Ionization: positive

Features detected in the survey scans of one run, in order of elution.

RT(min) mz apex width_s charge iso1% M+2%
13.25 101.314 4.2e0 7 - - -
13.26 223.989 2.4e1 14 - - -
13.26 135.970 2.1e1 11 - - -
13.26 790.566 1.1e1 8 - - -
13.28 102.959 1.2e1 11 - - -
13.28 109.969 1.0e1 6 - - -
13.30 113.015 1.5e1 22 - - -
13.30 114.967 1.3e1 9 - - -
13.31 244.883 1.7e1 10 - - -
13.33 149.931 1.5e1 4 - - -
13.33 103.961 1.5e1 27 - - -
13.33 297.078 1.5e1 9 - - -
13.33 100.469 7.4e0 13 - - -
13.33 170.101 7.1e0 5 - - -
13.35 119.957 1.7e1 13 - - -
13.35 843.521 6.1e0 7 - - -
13.37 272.889 9.1e0 7 - - -
13.37 111.972 9.0e0 9 - - -
13.37 126.964 5.9e0 8 - - -
13.38 614.480 2.0e1 8 - - -
13.38 184.927 1.4e1 9 - - -
13.38 199.182 7.1e0 5 - - -
13.40 313.908 1.4e1 16 - - -
13.40 100.474 1.1e1 9 - - -
13.40 246.874 1.0e1 8 - - -
13.42 140.955 2.5e1 11 - - -
13.42 187.922 1.6e1 5 - - -
13.42 927.229 5.1e0 10 - - -
13.43 100.959 2.4e1 8 - - -
13.43 183.960 1.2e1 12 - - -
13.45 102.961 1.2e1 9 - - -
13.45 102.131 9.6e0 11 - - -
13.47 153.958 1.1e1 16 - - -
13.47 637.251 6.1e0 5 - - -
13.48 291.890 2.1e1 6 - - -
13.48 199.169 1.7e1 7 - - -
13.48 671.274 1.0e1 9 - - -
13.48 161.969 9.1e0 14 - - -
13.48 128.034 9.1e0 7 - - -
13.48 179.066 8.1e0 17 - - -
13.48 224.985 7.1e0 10 - - -
13.50 487.291 1.7e1 7 - - -
13.50 108.904 1.0e1 13 - - -
13.50 109.516 8.0e0 9 - - -
13.52 272.881 1.2e1 11 - - -
13.52 109.512 7.1e0 15 - - -
13.54 100.955 2.1e1 9 - - -
13.54 252.854 1.4e1 8 - - -
13.54 112.956 9.5e0 9 - - -
13.54 108.961 7.1e0 8 - - -
13.55 526.422 1.9e1 6 - - -
13.55 156.991 1.7e1 8 - - -
13.55 153.127 1.4e1 26 - - -
13.55 730.545 1.2e1 7 - - -
13.55 172.985 1.0e1 10 - - -
13.55 747.563 9.1e0 11 - - -
13.57 149.022 1.4e1 14 - - -
13.57 128.029 7.1e0 12 - - -
13.57 200.970 5.1e0 8 - - -
13.59 284.913 2.4e1 16 - - -
13.59 391.283 1.5e1 8 - - -
13.59 119.956 1.5e1 9 - - -
13.59 242.881 1.0e1 18 - - -
13.60 108.515 1.8e1 27 - - -
13.60 250.864 1.5e1 7 - - -
13.62 185.924 1.2e1 8 - - -
13.64 856.532 2.1e1 4 - - -
13.64 113.015 1.8e1 13 - - -
13.65 449.208 1.7e1 5 - - -
13.65 440.348 8.1e0 11 - - -
13.65 185.980 8.1e0 16 - - -
13.67 282.277 2.3e1 5 - - -
13.67 393.796 1.1e1 5 - - -
13.67 106.907 9.7e0 30 - - -
13.67 100.076 9.3e0 6 - - -
13.67 105.959 8.1e0 11 - - -
13.69 247.878 1.2e1 8 - - -
13.69 185.985 9.1e0 7 - - -
13.69 100.741 7.1e0 8 - - -
13.69 106.518 5.1e0 11 - - -
13.69 279.157 5.1e0 6 - - -
13.71 112.517 1.5e1 9 - - -
13.71 128.032 1.1e1 5 - - -
13.71 108.902 1.0e1 13 - - -
13.72 356.393 2.1e1 9 - - -
13.72 438.373 9.1e0 9 - - -
13.74 135.969 2.0e1 6 - - -
13.74 804.578 1.1e1 12 - - -
13.74 111.968 8.1e0 12 - - -
13.74 100.173 5.1e0 12 - - -
13.74 161.966 5.1e0 10 - - -
13.77 281.055 1.3e1 10 - - -
13.77 106.910 5.1e0 5 - - -
13.79 142.990 2.5e1 10 - - -
13.79 512.408 2.1e1 5 - - -
13.81 119.959 1.3e1 11 - - -
13.81 640.282 7.1e0 4 - - -
13.81 328.280 5.1e0 9 - - -
13.82 149.933 2.4e1 21 - - -
13.82 280.262 2.2e1 7 - - -
13.82 144.982 1.9e1 16 - - -
13.82 391.817 1.2e1 8 - - -
13.82 340.359 9.4e0 13 - - -
13.84 282.281 1.6e1 5 - - -
13.84 149.020 1.1e1 10 - - -
13.84 154.971 9.9e0 9 - - -
13.84 751.510 9.1e0 7 - - -
13.84 818.598 6.1e0 13 - - -
13.86 424.365 1.9e1 9 - - -
13.86 704.539 1.6e1 7 - - -
13.86 408.362 1.6e1 15 - - -
13.86 102.008 8.2e0 7 - - -
13.86 101.270 6.1e0 8 - - -
13.86 100.197 4.1e0 10 - - -
13.88 250.866 2.3e1 10 - - -
13.88 452.387 1.4e1 7 - - -
13.88 114.958 1.2e1 4 - - -
13.88 100.467 8.1e0 8 - - -
13.89 116.966 1.9e1 7 - - -
13.89 119.954 1.3e1 15 - - -
13.89 140.953 1.2e1 8 - - -
13.89 223.065 8.1e0 15 - - -
13.89 181.924 7.1e0 11 - - -
13.89 153.956 7.1e0 17 - - -
13.91 137.962 1.9e1 22 - - -
13.91 424.355 1.8e1 6 - - -
13.91 187.927 1.6e1 6 - - -
13.93 102.092 1.3e1 5 - - -
13.93 313.905 1.3e1 8 - - -
13.93 124.961 9.7e0 13 - - -
13.93 484.380 7.1e0 9 - - -
13.94 284.904 1.9e1 8 - - -
13.94 156.988 1.8e1 23 - - -
13.94 135.929 9.1e0 11 - - -
13.96 672.529 2.0e1 4 - - -
13.96 102.127 1.0e1 31 - - -
13.96 100.327 7.1e0 8 - - -
13.98 641.480 1.9e1 6 - - -
13.98 118.964 4.8e0 9 - - -
13.99 158.962 1.6e1 6 - - -
13.99 286.906 9.1e0 8 - - -
14.01 111.520 2.5e1 14 - - -
14.01 553.439 2.3e1 9 - - -
14.01 113.014 2.1e1 9 - - -
14.01 510.427 1.9e1 6 - - -
14.01 137.967 1.3e1 7 - - -
14.01 531.355 1.0e1 8 - - -
14.01 161.971 5.1e0 5 - - -
14.03 128.035 1.1e1 9 - - -
14.05 642.516 1.7e1 6 - - -
14.05 100.955 1.6e1 11 - - -
14.05 584.459 1.2e1 12 - - -
14.05 108.908 6.1e0 5 - - -
14.06 181.924 9.1e0 6 - - -
14.06 729.530 7.1e0 9 - - -
14.08 463.127 2.2e1 6 - - -
14.08 465.372 1.3e1 6 - - -
14.08 748.583 1.2e1 10 - - -
14.08 818.621 7.1e0 8 - - -
14.10 371.095 1.4e1 8 - - -
14.10 153.128 1.3e1 10 - - -
14.10 283.258 1.0e1 11 - - -
14.11 297.082 2.4e1 11 - - -
14.11 466.392 2.0e1 8 - - -
14.11 730.550 1.4e1 6 - - -
14.11 508.188 8.1e0 6 - - -
14.13 671.270 1.7e1 7 - - -
14.13 377.320 1.4e1 8 - - -
14.13 717.561 1.3e1 6 - - -
14.13 185.923 1.3e1 8 - - -
14.13 553.435 1.1e1 8 - - -
14.13 154.968 1.0e1 11 - - -
14.15 452.398 2.0e1 6 - - -
14.15 421.342 1.3e1 12 - - -
14.16 112.514 1.3e1 7 - - -
14.16 484.384 1.1e1 11 - - -
14.16 128.028 1.0e1 20 - - -
14.16 146.956 1.0e1 19 - - -
14.16 389.797 6.1e0 8 - - -
14.18 252.863 1.3e1 11 - - -
14.18 172.984 1.1e1 11 - - -
14.18 170.096 7.1e0 9 - - -
14.18 109.972 5.1e0 9 - - -
14.20 223.985 2.5e1 19 - - -
14.22 422.374 1.7e1 6 - - -
14.22 597.446 1.6e1 14 - - -
14.22 171.149 1.2e1 12 - - -
14.23 528.411 1.4e1 7 - - -
14.23 598.479 1.4e1 14 - - -
14.23 761.569 7.1e0 12 - - -
14.23 181.928 6.1e0 10 - - -
14.25 391.287 1.6e1 19 - - -
14.25 660.515 1.6e1 4 - - -
14.25 282.280 1.1e1 9 - - -
14.25 128.028 1.0e1 20 - - -
14.27 103.961 1.2e1 8 - - -
14.28 554.452 1.7e1 6 - - -
14.28 338.338 1.3e1 13 - - -
14.28 146.951 6.1e0 6 - - -
14.28 100.803 4.1e0 9 - - -
14.30 465.376 1.3e1 8 - - -
14.30 185.919 8.1e0 9 - - -
14.30 417.729 5.1e0 7 - - -
14.32 452.379 1.3e1 4 - - -
14.32 281.044 8.1e0 4 - - -
14.33 111.520 2.5e1 12 - - -
14.33 184.921 9.1e0 8 - - -
14.33 295.891 7.1e0 9 - - -
14.35 510.422 2.3e1 8 - - -
14.35 128.034 1.2e1 16 - - -
14.35 454.375 9.4e0 14 - - -
14.35 716.552 8.1e0 6 - - -
14.35 118.963 5.7e0 11 - - -
14.37 421.355 1.3e1 4 - - -
14.37 747.567 1.1e1 12 - - -
14.37 391.803 8.1e0 6 - - -
14.39 422.376 1.9e1 6 - - -
14.39 158.984 1.3e1 7 - - -
14.39 242.883 9.1e0 6 - - -
14.40 112.967 1.0e1 11 - - -
14.40 512.412 9.1e0 4 - - -
14.40 236.168 6.6e0 8 - - -
14.40 575.422 6.1e0 9 - - -
14.42 452.393 1.8e1 14 - - -
14.42 483.401 1.7e1 7 - - -
14.42 137.963 1.6e1 7 - - -
14.44 100.309 9.6e0 8 - - -
14.44 102.006 8.1e0 15 - - -
14.45 297.080 1.8e1 8 - - -
14.45 103.959 1.3e1 6 - - -
14.45 350.314 7.1e0 8 - - -
14.47 153.126 1.4e1 10 - - -
14.47 703.538 1.4e1 17 - - -
14.49 102.128 8.1e0 11 - - -
14.50 100.958 2.0e1 21 - - -
14.50 135.968 1.5e1 9 - - -
14.50 114.071 5.1e0 10 - - -
14.52 149.932 2.5e1 35 - - -
14.52 284.905 1.7e1 23 - - -
14.52 102.091 1.6e1 15 - - -
14.52 103.964 1.2e1 11 - - -
14.54 187.925 1.3e1 21 - - -
14.56 391.281 1.5e1 9 - - -
14.56 112.515 1.3e1 4 - - -
14.56 109.514 6.1e0 11 - - -
14.57 639.284 1.4e1 8 - - -
14.57 158.961 1.0e1 11 - - -
14.59 141.985 1.6e1 6 - - -
14.61 142.989 2.4e1 24 - - -
14.61 527.436 2.4e1 12 - - -
14.61 553.442 7.5e0 9 - - -
14.61 213.882 4.1e0 7 - - -
14.62 109.969 7.1e0 9 - - -
14.64 458.415 2.3e1 12 - - -
14.64 282.273 1.1e1 11 - - -
14.64 657.278 9.1e0 6 - - -
14.66 428.381 1.7e1 11 - - -
14.66 571.451 1.5e1 5 - - -
14.66 106.906 1.1e1 10 - - -
14.66 185.920 9.1e0 9 - - -
14.67 496.420 1.4e1 9 - - -
14.67 484.396 1.3e1 6 - - -
14.67 179.067 9.1e0 6 - - -
14.69 440.353 1.0e1 11 - - -
14.69 487.347 8.1e0 11 - - -
14.71 438.380 1.8e1 8 - - -
14.71 171.151 1.3e1 9 - - -
14.71 928.237 1.0e1 10 - - -
14.71 156.992 9.1e0 6 - - -
14.71 181.929 6.1e0 7 - - -
14.73 184.924 9.1e0 11 - - -
14.73 281.056 8.1e0 13 - - -
14.73 267.255 7.1e0 7 - - -
14.74 153.122 9.1e0 6 - - -
14.76 172.986 1.3e1 14 - - -
14.78 111.518 2.4e1 10 - - -
14.78 472.431 1.4e1 11 - - -
14.78 715.181 1.4e1 7 - - -
14.78 247.881 1.3e1 6 - - -
14.78 454.370 1.0e1 9 - - -
14.78 100.361 9.1e0 7 - - -
14.78 177.051 5.1e0 7 - - -
14.81 528.420 1.3e1 14 - - -
14.81 730.571 9.1e0 6 - - -
14.83 628.493 9.8e0 10 - - -
14.84 927.249 1.5e1 10 - - -
14.84 128.031 1.2e1 17 - - -
14.84 584.463 1.0e1 5 - - -
14.86 186.925 6.1e0 9 - - -
14.88 313.903 1.6e1 10 - - -
14.88 183.965 1.4e1 6 - - -
14.88 527.440 1.2e1 9 - - -
14.88 498.403 1.1e1 8 - - -
14.88 240.883 8.1e0 8 - - -
14.88 119.955 8.1e0 17 - - -
14.90 153.125 1.2e1 8 - - -
14.90 102.959 7.1e0 7 - - -
14.91 137.963 1.6e1 16 - - -
14.93 149.022 1.7e1 22 - - -
14.93 297.084 1.6e1 13 - - -
14.93 458.415 9.1e0 10 - - -
14.93 109.100 6.1e0 4 - - -
14.96 112.515 1.4e1 6 - - -
14.98 102.089 2.1e1 11 - - -
14.98 715.184 2.0e1 5 - - -
14.98 584.470 1.0e1 5 - - -
15.00 527.429 1.4e1 12 - - -
15.00 224.992 8.1e0 7 - - -
15.00 378.340 8.1e0 6 - - -
15.00 465.376 6.1e0 10 - - -
15.01 186.984 2.2e1 8 - - -
15.01 108.515 2.0e1 40 - - -
15.03 142.991 2.4e1 18 - - -
15.03 286.903 1.6e1 10 - - -
15.03 281.048 1.0e1 5 - - -
15.05 702.529 2.4e1 18 - - -
15.05 424.363 1.2e1 9 - - -
15.05 105.958 1.2e1 9 - - -
15.05 114.958 1.2e1 18 - - -
15.05 422.369 1.1e1 7 - - -
15.05 133.933 9.1e0 13 - - -
15.05 215.890 7.1e0 7 - - -
15.05 392.288 6.5e0 9 - - -
15.07 102.506 2.1e1 26 - - -
15.07 453.780 1.0e1 12 - - -
15.08 986.609 2.5e1 7 - - -
15.08 528.401 1.3e1 8 - - -
15.10 141.985 1.9e1 11 - - -
15.10 635.251 1.7e1 6 - - -
15.10 153.124 1.2e1 11 - - -
15.12 156.987 2.3e1 10 - - -
15.12 124.962 1.3e1 11 - - -
15.12 100.237 8.9e0 10 - - -
15.12 306.886 7.1e0 7 - - -
15.13 171.151 1.6e1 5 - - -
15.13 146.985 1.1e1 14 - - -
15.15 170.096 1.8e1 24 - - -
15.15 615.474 1.5e1 5 - - -
15.15 556.443 1.0e1 10 - - -
15.15 128.032 8.5e0 8 - - -
15.15 356.833 8.1e0 13 - - -
15.17 156.991 2.1e1 13 - - -
15.17 331.280 1.7e1 5 - - -
15.17 102.958 1.1e1 7 - - -
15.19 716.535 1.4e1 7 - - -
15.20 112.970 1.7e1 5 - - -
15.20 484.378 1.7e1 15 - - -
15.20 106.907 1.7e1 20 - - -
15.20 108.904 1.6e1 10 - - -
15.20 571.454 1.4e1 13 - - -
15.20 791.225 1.3e1 10 - - -
15.22 149.023 2.3e1 19 - - -
15.22 153.128 1.4e1 9 - - -
15.22 137.969 1.4e1 10 - - -
15.24 102.007 1.4e1 4 - - -
15.24 391.814 1.0e1 12 - - -
15.24 389.815 9.1e0 7 - - -
15.25 172.983 2.3e1 12 - - -
15.25 113.016 1.8e1 9 - - -
15.25 286.902 1.5e1 14 - - -
15.25 101.110 1.1e1 11 - - -
15.27 302.898 2.1e1 18 - - -
15.27 440.359 1.8e1 7 - - -
15.27 527.431 1.4e1 8 - - -
15.29 512.406 1.1e1 16 - - -
15.29 468.387 9.3e0 9 - - -
15.29 358.804 8.1e0 7 - - -
15.30 247.875 1.8e1 8 - - -
15.30 589.246 1.7e1 7 - - -
15.30 111.970 1.5e1 12 - - -
15.30 536.166 1.2e1 14 - - -
15.30 929.241 1.0e1 8 - - -
15.30 661.587 7.7e0 7 - - -
15.32 171.149 1.3e1 7 - - -
15.34 137.966 1.7e1 24 - - -
15.34 655.272 1.4e1 11 - - -
15.34 100.358 1.1e1 8 - - -
15.36 158.962 1.5e1 6 - - -
15.36 100.272 1.3e1 9 - - -
15.36 297.083 1.1e1 8 - - -
15.36 583.205 1.1e1 5 - - -
15.37 172.987 2.1e1 7 - - -
15.37 615.475 1.6e1 14 - - -
15.37 281.052 1.3e1 7 - - -
15.37 396.322 1.2e1 8 - - -
15.37 154.964 9.2e0 11 - - -
15.37 279.165 7.1e0 9 - - -
15.39 336.306 1.1e1 9 - - -
15.42 246.878 1.8e1 9 - - -
15.44 119.956 2.3e1 18 - - -
15.44 136.020 1.2e1 20 - - -
15.44 118.962 8.1e0 12 - - -
15.46 785.483 2.5e1 8 - - -
15.46 599.431 2.3e1 5 - - -
15.46 664.509 1.2e1 12 - - -
15.46 313.898 1.0e1 11 - - -
15.47 108.906 1.5e1 16 - - -
15.47 149.019 1.2e1 9 - - -
15.47 343.804 9.1e0 5 - - -
15.47 142.096 7.1e0 6 - - -
